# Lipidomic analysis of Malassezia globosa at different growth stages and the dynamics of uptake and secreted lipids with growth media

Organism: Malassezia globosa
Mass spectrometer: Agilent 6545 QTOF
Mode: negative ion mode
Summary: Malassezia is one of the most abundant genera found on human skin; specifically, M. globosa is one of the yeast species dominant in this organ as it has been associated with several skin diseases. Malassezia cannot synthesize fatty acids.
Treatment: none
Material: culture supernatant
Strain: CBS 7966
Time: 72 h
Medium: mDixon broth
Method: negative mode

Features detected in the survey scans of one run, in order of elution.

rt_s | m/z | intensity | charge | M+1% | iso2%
354 | 132.924 | 1.0e3 | - | - | -
355 | 408.275 | 1.2e3 | 1 | 44 | -
355 | 161.012 | 1.1e3 | - | - | -
355 | 246.026 | 1.0e3 | - | - | -
355 | 232.013 | 1.2e3 | - | - | -
355 | 207.010 | 9.2e2 | - | - | -
355 | 156.015 | 9.0e2 | - | - | -
356 | 245.030 | 9.7e2 | - | - | -
356 | 428.302 | 1.1e3 | - | - | -
358 | 190.019 | 1.1e3 | - | - | -
358 | 148.008 | 9.0e2 | - | - | -
358 | 121.041 | 9.4e2 | - | - | -
360 | 262.039 | 1.0e3 | - | - | -
362 | 155.874 | 9.2e2 | - | - | -
362 | 161.004 | 1.4e3 | - | - | -
362 | 107.025 | 1.2e3 | - | - | -
363 | 220.028 | 1.1e3 | - | - | -
364 | 129.021 | 1.7e3 | - | - | -
365 | 156.014 | 1.3e3 | - | - | -
365 | 246.027 | 1.3e3 | - | - | -
365 | 249.023 | 1.1e3 | - | - | -
366 | 249.021 | 1.3e3 | - | - | -
368 | 104.997 | 1.2e3 | - | - | -
368 | 175.021 | 1.6e3 | - | - | -
369 | 147.009 | 1.7e3 | - | - | -
369 | 218.031 | 1.2e3 | - | - | -
369 | 174.024 | 1.2e3 | - | - | -
370 | 233.010 | 1.6e3 | - | - | -
373 | 253.218 | 1.5e3 | - | - | -
374 | 217.034 | 1.1e3 | - | - | -
374 | 156.013 | 1.3e3 | - | - | -
375 | 325.257 | 1.9e3 | - | - | -
375 | 115.921 | 9.0e2 | - | - | -
375 | 413.272 | 2.3e3 | - | - | -
376 | 132.013 | 2.0e3 | - | - | -
376 | 371.263 | 1.9e3 | - | - | -
376 | 415.269 | 1.9e3 | - | - | -
376 | 385.259 | 1.3e3 | - | - | -
376 | 412.275 | 2.0e3 | - | - | -
376 | 201.022 | 1.7e3 | - | - | -
